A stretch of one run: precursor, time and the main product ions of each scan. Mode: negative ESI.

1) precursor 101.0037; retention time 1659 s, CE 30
{"mz_array": [53.8568,55.6964,71.2467,82.2619,88.8562,89.9774,101.0036], "intensity_array": [7.3,7.5,13.3,7.5,7.3,8.1,100.0]}

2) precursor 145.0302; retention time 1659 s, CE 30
{"mz_array": [87.0244,100.0068,101.0036,128.8879,145.0303], "intensity_array": [18.5,13.2,14.8,6.4,100.0]}

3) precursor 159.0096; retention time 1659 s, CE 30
{"mz_array": [97.0644,100.0077,101.0036,115.0191,116.0011,129.9029,130.9826,159.0103], "intensity_array": [1.0,5.1,17.3,1.1,1.3,1.0,4.6,100.0]}

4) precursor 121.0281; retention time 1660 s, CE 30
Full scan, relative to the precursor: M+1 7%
{"mz_array": [58.9931,72.9249,87.1184,121.0281], "intensity_array": [3.7,3.4,3.6,100.0]}

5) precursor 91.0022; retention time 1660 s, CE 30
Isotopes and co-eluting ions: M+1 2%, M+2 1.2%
{"mz_array": [70.1234,71.8500,75.9717,78.4290], "intensity_array": [63.0,100.0,59.0,64.2]}

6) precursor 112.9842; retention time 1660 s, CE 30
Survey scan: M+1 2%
{"mz_array": [68.9943,112.9839], "intensity_array": [100.0,4.9]}

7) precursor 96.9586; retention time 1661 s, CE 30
{"mz_array": [78.9574,79.9557,96.9584], "intensity_array": [42.8,3.8,100.0]}

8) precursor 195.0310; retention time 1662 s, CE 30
{"mz_array": [89.0036,130.9908,160.8404], "intensity_array": [4.7,4.8,100.0]}

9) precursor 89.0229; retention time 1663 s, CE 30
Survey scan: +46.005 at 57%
{"mz_array": [59.0120,60.9915,72.9916,73.9298,89.0233], "intensity_array": [8.4,16.6,11.5,6.6,100.0]}

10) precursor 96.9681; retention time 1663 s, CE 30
{"mz_array": [78.9574,79.9557], "intensity_array": [100.0,8.7]}

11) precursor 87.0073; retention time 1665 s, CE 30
{"mz_array": [50.4815,87.0076], "intensity_array": [20.0,100.0]}

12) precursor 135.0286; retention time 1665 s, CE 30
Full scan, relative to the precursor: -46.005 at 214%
{"mz_array": [54.0586,75.0075,135.0280], "intensity_array": [55.9,100.0,98.9]}

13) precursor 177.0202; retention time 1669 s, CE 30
{"mz_array": [78.9574,100.0068,101.0037,131.0137,133.0295,141.8671,146.0259,175.0040,177.0192], "intensity_array": [4.5,9.7,100.0,5.0,17.0,7.8,30.1,17.8,7.9]}

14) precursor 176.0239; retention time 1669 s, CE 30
{"mz_array": [72.9916,75.0075,100.0069,101.0037,118.9648,131.0139,132.0338,133.0297,145.0287,146.0260,146.9594,174.0091], "intensity_array": [6.7,4.0,30.0,100.0,5.3,9.6,5.3,9.0,8.6,63.6,39.9,5.4]}

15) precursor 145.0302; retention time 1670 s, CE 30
{"mz_array": [54.9316,87.0243,101.0036,145.0300], "intensity_array": [6.9,28.0,18.4,100.0]}

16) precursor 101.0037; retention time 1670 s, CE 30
{"mz_array": [53.9732,78.9009,95.1178,101.0035], "intensity_array": [6.4,6.8,8.2,100.0]}

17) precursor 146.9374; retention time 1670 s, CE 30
{"mz_array": [58.9450,72.9260,87.9238,101.0036,102.9472,113.1297], "intensity_array": [34.3,53.3,44.6,45.3,100.0,36.3]}

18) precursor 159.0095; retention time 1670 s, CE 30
{"mz_array": [97.0644,99.8694,100.0079,101.0037,102.9879,115.0191,130.9827,159.0103], "intensity_array": [1.1,0.9,7.2,16.5,1.3,1.5,5.9,100.0]}

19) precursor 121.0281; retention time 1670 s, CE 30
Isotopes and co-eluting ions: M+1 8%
{"mz_array": [57.3409,72.5008,94.9842,101.5984,102.4910,108.2735,121.0282], "intensity_array": [3.2,4.6,3.2,3.3,3.2,3.7,100.0]}

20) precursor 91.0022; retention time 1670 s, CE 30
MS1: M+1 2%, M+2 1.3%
{"mz_array": [58.8186,61.0069,71.2370,72.9266,78.5015], "intensity_array": [87.7,90.7,91.7,100.0,100.0]}

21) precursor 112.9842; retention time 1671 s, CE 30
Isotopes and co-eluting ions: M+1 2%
{"mz_array": [68.9943,112.9837], "intensity_array": [100.0,6.0]}

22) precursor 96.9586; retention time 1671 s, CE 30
{"mz_array": [78.9574,79.9556,96.9584], "intensity_array": [38.9,4.3,100.0]}

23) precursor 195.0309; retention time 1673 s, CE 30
{"mz_array": [89.0034,130.9910,160.8404], "intensity_array": [4.3,5.8,100.0]}

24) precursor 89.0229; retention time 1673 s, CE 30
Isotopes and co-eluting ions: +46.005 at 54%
{"mz_array": [59.0120,60.9915,70.0616,72.9254,89.0233], "intensity_array": [8.9,19.2,5.6,9.4,100.0]}

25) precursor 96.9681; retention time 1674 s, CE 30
{"mz_array": [78.9574,79.9557], "intensity_array": [100.0,7.5]}

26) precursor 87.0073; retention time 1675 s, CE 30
{"mz_array": [52.9010,59.8613,69.5956,87.0074], "intensity_array": [18.5,19.8,20.5,100.0]}

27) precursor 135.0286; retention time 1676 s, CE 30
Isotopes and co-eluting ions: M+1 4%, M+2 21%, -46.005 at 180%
{"mz_array": [70.8689,71.4027,75.0075,87.1856,127.6725,135.0280], "intensity_array": [35.8,75.1,100.0,35.7,36.3,77.9]}

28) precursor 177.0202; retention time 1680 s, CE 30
{"mz_array": [78.9574,100.0077,101.0036,131.0152,133.0295,141.8672,146.0259,175.0040,177.0192], "intensity_array": [5.6,11.3,100.0,7.1,17.4,9.1,34.3,20.1,10.9]}

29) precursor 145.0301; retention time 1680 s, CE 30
{"mz_array": [57.4643,64.7356,72.1671,87.0244,101.0036,108.2938,145.0300], "intensity_array": [4.9,5.4,8.1,20.2,12.8,5.4,100.0]}

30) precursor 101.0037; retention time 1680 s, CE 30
{"mz_array": [57.0333,66.2164,70.4683,71.2154,101.0037], "intensity_array": [6.6,6.0,6.6,12.8,100.0]}

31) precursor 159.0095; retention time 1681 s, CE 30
{"mz_array": [50.0237,97.0644,100.0070,101.0037,102.9879,115.0191,130.9825,141.8657,159.0103], "intensity_array": [0.8,1.6,4.8,16.9,1.2,1.7,3.9,1.0,100.0]}

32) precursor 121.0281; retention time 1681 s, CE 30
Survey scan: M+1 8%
{"mz_array": [60.0581,69.2046,72.4997,72.5999,107.2822,116.9742,121.0281], "intensity_array": [3.0,3.3,5.0,3.4,3.7,3.1,100.0]}

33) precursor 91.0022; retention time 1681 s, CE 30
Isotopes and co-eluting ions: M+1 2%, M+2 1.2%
{"mz_array": [58.7297,64.8251,65.4263,69.5169,72.4721], "intensity_array": [100.0,93.4,89.6,82.7,95.3]}

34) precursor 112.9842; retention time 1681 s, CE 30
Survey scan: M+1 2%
{"mz_array": [68.9944,112.9837], "intensity_array": [100.0,5.0]}

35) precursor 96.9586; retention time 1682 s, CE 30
{"mz_array": [78.9574,79.9556,96.9584], "intensity_array": [40.9,4.3,100.0]}

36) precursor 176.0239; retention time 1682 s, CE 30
{"mz_array": [72.9916,75.0074,78.9574,100.0078,101.0037,118.9648,131.0151,132.0338,133.0294,145.0285,146.0258,146.9593,174.0091], "intensity_array": [5.3,6.2,4.1,27.2,100.0,6.1,7.2,4.3,11.2,11.0,69.6,38.6,5.2]}

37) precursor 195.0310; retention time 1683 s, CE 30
{"mz_array": [130.9909,160.8404], "intensity_array": [4.4,100.0]}

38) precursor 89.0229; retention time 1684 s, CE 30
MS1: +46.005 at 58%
{"mz_array": [60.9915,62.2327,62.3759,68.8077,72.9916,89.0232], "intensity_array": [10.2,5.5,6.3,5.9,7.9,100.0]}

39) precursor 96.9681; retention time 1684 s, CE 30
{"mz_array": [78.9574,79.9557], "intensity_array": [100.0,8.0]}

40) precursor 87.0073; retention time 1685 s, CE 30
{"mz_array": [50.8289,51.2178,72.2631,72.9266,87.0075], "intensity_array": [24.6,25.9,28.5,42.4,100.0]}

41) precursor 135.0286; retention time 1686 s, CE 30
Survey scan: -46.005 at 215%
{"mz_array": [66.6200,71.4021,74.4712,75.0075,77.7119,80.4996,86.2276,95.3832,111.6190,125.2846,126.2774,135.0280], "intensity_array": [42.9,51.3,39.5,100.0,43.8,44.3,40.8,39.9,37.3,39.6,41.6,46.8]}

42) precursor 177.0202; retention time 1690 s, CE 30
{"mz_array": [78.9575,100.0079,101.0036,131.0152,133.0297,141.8673,146.0259,175.0041,177.0194], "intensity_array": [6.0,10.6,100.0,5.2,16.6,5.9,34.3,16.3,11.4]}

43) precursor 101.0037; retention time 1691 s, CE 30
{"mz_array": [57.0329,64.9813,101.0034], "intensity_array": [10.1,7.4,100.0]}

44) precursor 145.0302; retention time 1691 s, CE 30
{"mz_array": [87.0244,101.0036,139.1596,145.0302], "intensity_array": [23.6,20.4,6.2,100.0]}

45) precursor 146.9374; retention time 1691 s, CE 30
{"mz_array": [55.2996,86.2595,87.9238,101.0036,115.1772,124.8111], "intensity_array": [62.2,81.5,91.2,100.0,81.2,72.2]}

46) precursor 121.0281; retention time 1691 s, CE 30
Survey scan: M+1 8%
{"mz_array": [51.9455,72.4991,88.2319,114.7131,121.0281], "intensity_array": [3.4,4.5,3.4,3.8,100.0]}

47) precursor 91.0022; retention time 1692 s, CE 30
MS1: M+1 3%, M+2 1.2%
{"mz_array": [52.3721,57.8117,61.8268,68.4356,70.8321,71.1260,72.9225], "intensity_array": [69.5,71.0,67.7,75.3,70.3,73.7,100.0]}

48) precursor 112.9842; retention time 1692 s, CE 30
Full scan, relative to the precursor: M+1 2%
{"mz_array": [68.9943,112.9836], "intensity_array": [100.0,5.2]}

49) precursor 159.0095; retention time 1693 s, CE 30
{"mz_array": [50.9888,72.9916,97.0644,100.0080,101.0036,102.9879,103.8608,114.9875,130.9827,141.8657,159.0103], "intensity_array": [0.8,1.0,1.3,6.2,14.7,1.6,0.8,1.8,5.8,0.9,100.0]}

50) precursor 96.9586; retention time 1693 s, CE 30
{"mz_array": [78.9574,79.9557,96.9584], "intensity_array": [44.2,3.2,100.0]}

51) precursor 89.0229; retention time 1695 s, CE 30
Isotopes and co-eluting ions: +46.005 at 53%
{"mz_array": [59.0125,60.9915,72.9916,74.9680,89.0233], "intensity_array": [7.6,13.7,6.8,5.4,100.0]}

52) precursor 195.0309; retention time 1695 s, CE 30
{"mz_array": [89.0033,130.9910,160.8404], "intensity_array": [4.2,6.0,100.0]}

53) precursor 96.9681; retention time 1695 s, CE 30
{"mz_array": [78.9574,79.9557], "intensity_array": [100.0,9.4]}

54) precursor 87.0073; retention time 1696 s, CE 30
{"mz_array": [54.2958,63.2485,71.6368,80.7268,87.0075], "intensity_array": [41.9,34.0,98.4,39.3,100.0]}

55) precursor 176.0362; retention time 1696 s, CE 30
{"mz_array": [72.9916,100.0076,101.0035,131.0137,133.0310,145.0282,146.0257,146.9611,174.0091,176.0344], "intensity_array": [6.3,27.7,100.0,5.8,12.5,6.7,64.5,11.8,5.8,10.6]}

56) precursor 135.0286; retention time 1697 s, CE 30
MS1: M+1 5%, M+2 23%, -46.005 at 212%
{"mz_array": [75.0075,75.9610,135.0280], "intensity_array": [63.1,35.8,100.0]}

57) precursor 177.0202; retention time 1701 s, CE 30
{"mz_array": [78.9574,100.0079,101.0036,131.0150,133.0293,141.8674,146.0257,175.0039,177.0193], "intensity_array": [4.8,11.1,100.0,5.8,15.5,8.6,31.6,15.1,7.4]}

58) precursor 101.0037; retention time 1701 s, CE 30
{"mz_array": [53.9863,54.8002,60.8432,62.9575,70.5351,71.2444,85.2845,101.0036], "intensity_array": [6.2,6.3,5.8,5.5,6.0,19.0,5.9,100.0]}

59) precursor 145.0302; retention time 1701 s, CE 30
{"mz_array": [71.2165,87.0244,97.4995,101.0036,104.6067,106.6589,119.7030,145.0301], "intensity_array": [16.3,19.2,5.7,20.1,4.9,5.0,5.2,100.0]}

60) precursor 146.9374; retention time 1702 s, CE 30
{"mz_array": [58.9502,62.9646,72.9254,87.9238,89.0879,101.0036,102.9472], "intensity_array": [55.8,51.9,49.8,78.9,49.5,100.0,95.5]}

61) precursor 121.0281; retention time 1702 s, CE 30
{"mz_array": [58.6785,62.0562,72.4979,121.0281], "intensity_array": [3.2,3.6,5.0,100.0]}

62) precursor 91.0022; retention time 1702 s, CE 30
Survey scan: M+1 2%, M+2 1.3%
{"mz_array": [55.4994,72.9916,75.0919], "intensity_array": [52.4,100.0,51.6]}

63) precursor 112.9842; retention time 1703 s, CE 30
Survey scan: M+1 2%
{"mz_array": [68.9943,112.9836], "intensity_array": [100.0,4.4]}

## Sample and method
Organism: Homo sapiens
Instrument: Agilent 6545 QTOF
Preparation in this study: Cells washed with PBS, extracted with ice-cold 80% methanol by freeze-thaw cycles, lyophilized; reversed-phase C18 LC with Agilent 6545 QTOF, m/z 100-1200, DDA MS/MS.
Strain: MDA-MB-231
Genotype: KDM2B knockdown (shKDM2B)
Extract: 80% methanol
Material: breast cancer cells
Sample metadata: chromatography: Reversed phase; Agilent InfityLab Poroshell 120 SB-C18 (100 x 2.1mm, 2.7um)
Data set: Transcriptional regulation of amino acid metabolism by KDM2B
